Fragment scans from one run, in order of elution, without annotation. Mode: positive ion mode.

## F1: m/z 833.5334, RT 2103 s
m/z	intensity
184.0587	2
219.0320	3
486.2712	2
554.0806	3
591.1631	3
592.3085	95
593.1044	2
615.2148	1
645.4813	2
646.7200	2
647.6918	8
648.3743	100
649.3772	2
688.0991	2
702.8556	3
704.3074	38
745.5527	3
746.5043	12
748.1865	2
754.5959	1
770.6234	2
771.5327	1
777.5042	1
816.6969	2
823.8977	1

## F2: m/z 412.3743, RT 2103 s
m/z	intensity
102.0900	2
123.1155	3
184.1673	1
255.2287	18
272.2551	21
312.2861	87
356.3115	4
412.3740	100

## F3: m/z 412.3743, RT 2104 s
m/z	intensity
184.1556	1
255.1778	12
272.1972	16
301.1075	3
312.2648	100
356.2516	5
394.2589	6
395.2269	6

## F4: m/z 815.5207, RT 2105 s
m/z	intensity
106.8504	2
118.0501	2
120.9646	7
124.9976	3
174.8655	2
184.0709	100
185.0735	6
207.9965	6
235.8459	2
250.0887	2
252.8312	2
280.2353	2
311.2537	12
385.2680	5
395.8180	2
407.2509	11
412.3720	2
431.2130	8
499.1888	2
505.2260	8
519.8685	2
597.3679	2
749.1108	2
779.1926	2

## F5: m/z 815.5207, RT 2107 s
m/z	intensity
184.0389	10
219.2014	4
282.9434	4
364.0670	3
381.4073	3
407.3060	5
431.2746	17
455.3940	10
457.1325	7
462.3607	3
477.2437	3
505.2677	100
517.4430	3
531.1910	5
540.5785	3
570.7036	3
606.8559	3
608.5277	5
629.7126	4
630.6765	11
670.7201	3
683.9159	3
697.1958	3
709.1171	3
716.6508	3
717.6300	4
719.5327	3
725.5925	5
755.6115	17
756.6301	8
759.4729	5
767.3168	4
770.6188	4
779.5336	4
797.5396	28
798.6703	5

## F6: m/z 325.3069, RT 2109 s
m/z	intensity
111.0970	4
117.0371	3
137.0840	13
139.0432	4
151.1567	10
153.1446	3
154.9805	3
163.1764	3
165.1235	8
181.1629	5
209.2060	3
215.1142	3
219.1939	6
221.0562	6
223.1703	3
233.1923	13
235.2326	7
249.2700	5
251.2242	14
253.2747	22
255.2221	8
257.2179	100
265.0308	24
266.0149	4
267.1522	20
269.2982	9
279.3224	16
281.1555	7
283.2194	15
289.3055	10
293.1852	6
294.0545	5
297.1038	3
307.1910	84
308.7131	4
317.6892	3

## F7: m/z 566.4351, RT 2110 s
m/z	intensity
297.2945	2
322.2321	2
328.2843	2
337.3398	2
346.1239	2
348.1619	3
358.1898	2
363.2217	2
369.3380	100
371.2553	6
372.1192	13
380.3411	2
446.9503	3
451.2262	2
468.5255	3
477.2433	3
481.0488	2
482.0774	3
503.2902	5
504.0970	2
505.4587	4
506.4172	5
508.2820	7
511.3584	2
513.4467	5
523.1086	3
531.4641	6
534.3672	3
536.6347	4
537.4092	6
538.3186	2
540.1113	3
548.2819	27
549.3309	42
550.3346	3
558.4417	3

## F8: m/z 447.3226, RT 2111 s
m/z	intensity
85.0438	16
141.0950	88
149.0702	7
219.0686	9
220.1736	7
228.1227	16
229.2176	16
232.1830	8
242.1810	14
253.1178	9
255.2642	9
275.2815	7
289.0950	100
307.1370	36
309.2364	6
311.2900	7
315.2374	10
335.2234	6
345.2006	12
359.0740	6
362.0307	21
365.4075	12
387.1776	14
388.0990	10
388.8926	11
390.4770	7
391.1590	34
401.3148	9
411.2206	8
415.3997	8
419.4302	11
429.2890	50
430.3837	16
431.1744	55
432.2752	35
435.3761	10

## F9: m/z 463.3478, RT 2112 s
m/z	intensity
123.1156	27
127.0734	22
139.0738	38
224.9765	39
327.1930	100
403.8998	23
445.3648	23
452.9193	22
457.9114	20

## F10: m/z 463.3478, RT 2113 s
m/z	intensity
138.9055	3
151.0905	2
159.0324	2
165.0103	4
209.2313	2
249.1103	2
267.3317	5
268.9099	3
270.0950	4
290.1965	5
293.2062	3
307.2263	2
319.2762	3
327.1668	18
331.1831	4
349.2791	3
351.1032	4
355.9864	3
377.8715	16
389.3376	5
402.6620	14
405.1367	6
406.4392	5
407.1592	13
417.4551	3
421.4857	8
427.2906	10
428.3015	3
432.7095	2
435.7249	4
444.4194	7
445.4820	100
446.2395	54
446.9420	6
451.9260	4
454.6841	14

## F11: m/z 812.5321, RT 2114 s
m/z	intensity
169.9494	3
184.0830	16
207.9136	100
319.3523	3
356.1715	5
441.3755	4
454.3404	4
459.2166	12
461.2943	15
479.3027	4
483.3271	3
509.2182	3
530.3630	5
532.2128	3
578.1428	5
594.4143	3
605.6726	95
613.9520	4
627.5881	60
645.6991	5
692.4886	3
706.1903	4
714.6559	58
715.6276	9
725.4886	75
727.4636	7
735.3060	3
749.5181	6
752.4657	6
753.6606	21
754.7933	6
756.3008	7
776.4198	6
794.5392	20
795.6223	19
810.1256	3

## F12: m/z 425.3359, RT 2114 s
m/z	intensity
95.0844	1
109.0999	1
117.0613	1
131.0156	1
138.0440	1
142.0767	1
166.0476	1
191.1400	3
192.1445	2
199.2016	1
204.1435	1
206.1638	19
207.1672	17
217.0036	2
219.1716	17
220.1749	19
221.9406	1
241.1098	1
253.8240	1
266.9864	2
312.2036	6
313.2082	12
315.0176	1
331.8100	1
351.1448	1
353.2431	4
354.2470	15
368.2651	17
369.2700	89
372.9200	1
394.0896	1
410.3089	25
425.3322	100

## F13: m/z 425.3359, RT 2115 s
m/z	intensity
192.1164	1
206.0190	3
207.1703	3
215.2501	1
219.1929	3
220.2187	3
267.1855	2
293.1541	1
313.3062	5
321.3328	1
327.3344	2
340.8703	2
365.0498	3
367.2208	3
368.3107	15
369.2701	100
370.2059	2
384.2762	2
397.4282	1
407.3525	12
408.3315	9
410.3882	6

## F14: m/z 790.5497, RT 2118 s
m/z	intensity
184.0771	8
185.0102	2
431.4146	3
471.3761	3
485.1395	3
504.9066	3
508.3208	3
511.4901	4
525.5596	5
583.7160	3
591.5119	11
604.4775	5
605.6003	100
607.6351	3
616.4776	3
627.3154	4
670.4722	13
703.3905	3
705.1992	6
715.3170	4
717.4122	2
729.1541	5
730.5876	4
731.5140	25
732.3531	3
733.3262	3
734.5764	7
745.9557	7
748.2429	3
749.4772	2
756.7284	6
758.3972	2
762.6727	5
770.1442	5
772.4808	20
773.4708	18

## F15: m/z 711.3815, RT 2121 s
m/z	intensity
184.0508	9
264.2950	7
437.2826	16
455.2802	5
463.6669	11
505.1471	7
509.0420	7
555.1104	6
563.4851	6
564.6652	17
570.5823	6
571.3997	47
578.3250	8
589.5250	11
600.1368	7
610.0701	6
611.4421	8
613.5444	38
615.4060	6
617.5227	6
618.9623	7
626.4998	41
628.1145	13
641.4137	8
647.9681	8
649.0934	19
651.4575	40
652.7360	15
653.4852	100
675.0504	7
675.7097	8
676.3940	13
680.9860	12
683.5282	8
693.3792	73
694.3174	16

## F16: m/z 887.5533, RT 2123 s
m/z	intensity
126.0068	6
180.1998	7
184.0707	100
185.0743	11
201.0807	7
283.0148	20
316.2952	8
605.0056	7
668.2930	8
669.2969	11
682.6805	8
796.6859	6

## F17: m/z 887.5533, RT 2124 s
m/z	intensity
184.1921	10
283.0172	6
391.2416	6
451.2903	8
485.4467	10
509.3590	7
539.2900	5
579.3794	5
581.1406	5
626.6074	11
627.5913	80
669.3156	22
693.6421	7
699.4412	8
702.7035	11
707.4897	7
725.6226	25
784.6923	14
787.9736	12
798.3649	14
800.4891	6
802.8077	33
812.9926	11
821.5699	6
828.4998	20
830.5353	5
831.4523	39
834.1451	7
841.7111	5
843.4889	17
846.2294	5
852.9884	5
859.5961	6
869.5929	27
870.5568	28
887.5461	100

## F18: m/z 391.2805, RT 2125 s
m/z	intensity
71.0605	7
113.0682	29
148.9543	81
166.9793	16
251.0890	2
261.0604	24
275.1502	1
279.0941	100
373.1264	1

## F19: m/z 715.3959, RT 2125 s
m/z	intensity
547.2097	17
603.2717	100
659.3329	26
715.3958	82

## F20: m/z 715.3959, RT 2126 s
m/z	intensity
603.3177	12
659.3722	100
660.5103	3

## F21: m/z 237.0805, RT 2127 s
m/z	intensity
116.9667	80
134.9770	10
152.9873	3
195.0336	100
227.9225	1
237.0803	7

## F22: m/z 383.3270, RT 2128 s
m/z	intensity
95.0846	7
97.1002	2
107.0844	3
109.1000	6
119.0843	2
121.0635	4
121.0997	3
123.1155	3
131.0841	2
133.0998	3
135.1153	3
145.0993	3
147.1152	3
149.0945	2
149.1306	2
157.0993	3
159.1150	3
161.0941	2
161.1306	2
163.1098	3
171.1147	2
173.1304	2
175.1097	13
177.1253	3
185.1300	2
189.1251	8
199.1459	2
205.1922	2
213.1610	2
229.1559	3
247.2392	3
253.1918	3
271.2025	3
325.2851	3
365.3157	12
383.3268	100

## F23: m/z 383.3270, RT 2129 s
m/z	intensity
145.0639	3
149.1627	3
157.1025	3
163.2109	3
175.1154	6
177.0203	4
179.1284	3
185.0847	4
189.1250	9
191.1327	3
199.1767	3
203.1446	5
205.1646	4
219.1638	3
225.0910	3
229.1330	6
233.2384	3
239.2432	4
243.2325	5
245.2081	5
247.1929	9
253.1599	4
257.2479	6
261.2029	3
271.1941	8
273.2019	6
299.1743	5
301.2606	4
309.3352	6
313.3091	5
323.2297	5
325.2682	7
327.3200	3
341.1035	4
355.3453	15
365.2815	100

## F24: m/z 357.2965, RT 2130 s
m/z	intensity
94.9975	2
103.9893	2
115.0376	40
128.9511	2
133.0479	3
145.0647	2
200.9967	2
209.9115	3
227.9221	15
237.9170	4
241.1553	2
265.9381	2
267.9643	36
268.9722	2
276.8127	3
287.0037	7
288.0005	2
297.0921	2
298.8417	5
299.0303	2
316.8542	100
317.8557	4
326.8491	28

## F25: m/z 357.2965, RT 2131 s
m/z	intensity
113.1542	10
114.9982	42
132.9873	20
137.0694	2
185.0309	1
215.1718	1
223.2125	2
225.2285	2
226.9915	17
229.1502	1
231.0978	2
239.1283	2
245.0939	100
246.2281	3
257.0203	2
259.0523	1
265.3343	3
269.2117	2
271.9296	1
273.0918	2
279.1531	1
283.1702	4
297.2336	5
301.2250	4
311.2882	3
312.3335	2
313.1288	2
315.1397	1
339.3061	25
340.2803	5
349.2938	2

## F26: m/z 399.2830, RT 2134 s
m/z	intensity
95.0844	2
97.1004	2
98.9831	4
101.0586	7
101.0948	6
109.1001	2
111.0428	18
121.0631	3
121.0995	1
123.1156	1
124.9985	3
129.0531	15
135.1152	2
143.0087	8
147.0631	1
147.0791	1
149.1303	1
173.0938	3
175.1096	1
187.1094	1
199.0704	54
215.1399	2
241.1580	1
243.0967	1
247.2387	2
255.1845	2
269.1873	3
287.1954	1
299.1582	13
339.2651	3
339.2978	2
353.3148	2
363.3006	2
371.3248	2
381.3107	17
399.2839	100

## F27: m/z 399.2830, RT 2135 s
m/z	intensity
111.1009	1
128.9669	3
175.1623	1
199.0368	15
241.2720	1
245.2458	1
255.1377	27
273.1716	8
278.9524	1
287.2632	2
299.1366	100
300.2788	1
339.2612	6
341.1181	1
353.3994	1
363.3787	4
371.3815	2
381.3294	40
382.1624	3

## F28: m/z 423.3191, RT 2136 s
m/z	intensity
137.0793	7
184.9920	3
191.1257	5
217.2766	6
219.1342	3
246.0958	3
267.2800	2
279.1954	3
285.2617	8
291.2007	4
299.2864	3
302.1212	4
303.2750	2
309.1311	8
310.2266	4
321.2744	7
325.3331	4
329.0396	5
336.0619	7
338.2142	3
347.2188	9
349.0001	12
363.2041	7
365.2834	11
367.2162	8
378.2339	4
379.3930	4
387.3775	18
388.3337	5
391.3553	6
393.3812	8
394.3721	3
405.2862	100
406.3492	29
414.7618	31
415.4043	4

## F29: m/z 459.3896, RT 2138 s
m/z	intensity
153.1555	5
170.0965	3
186.1899	3
189.2128	4
195.0684	3
209.2126	4
230.1884	5
237.9160	4
239.0804	4
280.9628	4
307.2035	5
316.3235	4
318.1443	5
327.3247	7
331.0417	5
339.3665	8
340.3696	5
341.2743	3
364.3545	4
374.2974	8
381.3820	5
385.3392	21
396.0200	4
399.2733	17
400.1741	8
401.2146	15
403.3182	100
413.1124	4
415.2478	11
417.1500	11
419.8182	4
421.2281	4
423.1143	6
441.3716	53
442.4338	53
450.4643	16

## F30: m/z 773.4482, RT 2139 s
m/z	intensity
184.1205	100
185.0953	16
204.9434	6
255.2543	9
384.2686	11
399.2139	5
419.2203	16
435.0578	6
441.4526	6
445.2910	10
465.2505	14
472.2665	8
492.4204	7
512.4505	10
524.2735	7
536.0881	11
537.4866	15
585.2511	13
587.3198	12
590.7073	9
631.5551	8
632.5769	18
643.3746	19
657.5403	5
672.1520	11
675.6263	28
688.4839	5
706.4697	10
713.5542	8
714.6608	27
729.7040	28
731.3986	12
741.4779	16
755.6628	78
756.4398	47
757.0948	10

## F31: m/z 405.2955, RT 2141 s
m/z	intensity
94.0213	2
97.0741	3
98.0645	2
149.0215	100
191.1664	2
244.7375	2
257.1596	2
346.8180	3
393.6507	3

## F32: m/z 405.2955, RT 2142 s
m/z	intensity
113.0668	51
127.1600	54
141.0718	28
149.0617	24
167.0778	2
205.1768	3
233.1913	5
247.0357	46
249.2273	4
259.7244	2
261.1100	100
261.9321	2
262.9931	2
265.2121	12
271.9724	3
275.1005	77
279.2251	36
289.1262	32
291.2074	3
293.2023	42
299.2467	2
299.9232	2
307.1814	9
313.1002	2
320.0148	4
323.1971	3
333.4060	3
345.2637	7
346.2344	4
347.1905	6
361.3233	5
368.9680	8
370.3196	3
373.2346	4
387.3121	48
388.3492	14

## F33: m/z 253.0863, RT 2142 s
m/z	intensity
95.0846	7
108.9254	54
109.1000	8
116.9667	35
123.0782	3
123.1161	6
126.9357	13
132.9614	23
137.0950	4
147.1158	4
150.9539	19
150.9719	9
151.1105	3
158.1647	2
159.9180	2
168.9820	100
193.0004	20
195.0336	48
196.1672	5
197.1145	4
211.0272	12
211.1077	2
217.1923	7
223.2523	3
229.9209	54
235.1274	3
235.1648	8
235.2015	5
236.1963	3
239.9165	17

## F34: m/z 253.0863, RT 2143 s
m/z	intensity
99.1138	2
111.0700	5
113.1136	2
123.1208	2
125.1486	3
129.1561	2
137.0700	3
139.1046	2
141.1284	2
143.0960	3
147.1121	4
151.1919	4
155.1299	3
156.1135	1
165.1782	2
167.1225	2
169.0127	9
175.1814	4
177.0001	6
179.1982	3
193.0609	35
194.9848	100
196.1724	6
197.1200	3
207.2285	3
210.9830	76
217.2759	20
223.1321	1
225.2075	3
235.1188	83
236.2101	10
243.7641	2

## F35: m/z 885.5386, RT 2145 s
m/z	intensity
119.9218	4
127.8646	4
143.0525	4
144.8136	4
184.0709	100
185.0741	10
201.7802	5
283.0148	10
285.2178	13
326.1178	4
336.3627	4
341.2430	16
341.3003	21
365.3679	4
374.6893	4
391.1985	4
430.0811	4
465.3544	6
506.9138	5
752.6071	5
798.5077	9
813.7765	5
814.8624	5

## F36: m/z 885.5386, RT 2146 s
m/z	intensity
184.0946	1
243.2198	2
267.1753	5
283.0010	2
285.2937	2
341.2708	19
516.1706	1
545.3994	1
603.5547	1
625.5454	100
643.6351	2
661.4690	2
668.2670	2
690.5056	1
691.5824	1
700.9434	1
721.5133	1
727.4459	1
738.5930	2
742.6119	2
780.7770	2
797.7860	2
798.6925	5
799.9928	2
824.5693	2
825.4911	2
826.6132	2
828.3407	1
829.4928	6
835.3958	1
842.5641	4
850.3767	2
858.7269	1
867.5659	5
868.6388	2

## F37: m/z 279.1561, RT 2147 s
m/z	intensity
95.0796	2
123.0412	2
145.0804	1
148.9879	27
150.1089	1
162.2023	3
167.0324	19
173.0583	1
180.9527	1
189.2344	1
195.1587	4
198.9806	1
204.1692	8
205.0635	100
215.1227	1
219.1612	5
221.1963	2
221.9898	3
223.1504	2
225.2005	3
234.2195	1
237.1294	3
251.1516	6
252.0994	2
261.2257	29
262.2878	5

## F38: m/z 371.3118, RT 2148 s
m/z	intensity
101.0586	2
111.0427	6
116.9666	13
118.9822	2
129.0531	6
147.0632	1
159.0130	3
161.0287	2
192.8952	2
195.0336	100
252.9520	1
268.9464	8
285.0063	2
294.9984	1
310.9928	9
325.3252	5
329.0034	10
353.0404	4
355.0654	3
361.9578	1
371.3121	1

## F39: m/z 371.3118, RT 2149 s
m/z	intensity
111.0096	3
128.9661	25
146.9789	23
194.9498	5
241.0468	31
259.1158	100
268.2742	3
294.9968	2
310.8138	3
325.2380	4
326.9580	1
328.9975	25
329.8898	2
353.1676	9
354.1271	3
355.0692	40

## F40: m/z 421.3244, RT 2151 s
m/z	intensity
99.1147	4
154.9546	54
165.1606	6
183.0235	5
209.1597	5
227.1336	3
235.2253	8
245.2253	7
255.1204	4
257.2422	4
267.2620	9
279.2080	3
285.1937	3
294.9983	24
297.3003	6
301.2468	26
303.0048	5
309.2347	22
326.1057	7
329.6851	5
337.3012	6
344.8769	5
354.9182	5
357.3407	5
361.1205	15
365.3027	35
368.3887	4
375.3949	7
377.4215	6
379.3111	9
380.3612	4
385.4579	11
386.3950	4
403.3206	100
404.2673	31
412.8644	4

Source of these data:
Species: Homo sapiens
Mass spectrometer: LTQ Orbitrap Velos
Preparation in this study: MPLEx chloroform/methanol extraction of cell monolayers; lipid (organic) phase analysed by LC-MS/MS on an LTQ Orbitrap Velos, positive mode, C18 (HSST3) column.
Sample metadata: material: cultured lung cells, lipid extract; strain: Calu-3; method: lipidomics LC-MS/MS, positive mode, C18 column, LTQ Orbitrap Velos; treatment: pandemic H1N1 influenza virus (Cal04); time: 24 h; extract: MPLEx chloroform/methanol, organic phase (lipids)
Title: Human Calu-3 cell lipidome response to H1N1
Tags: omics, lipidomics, H7N9
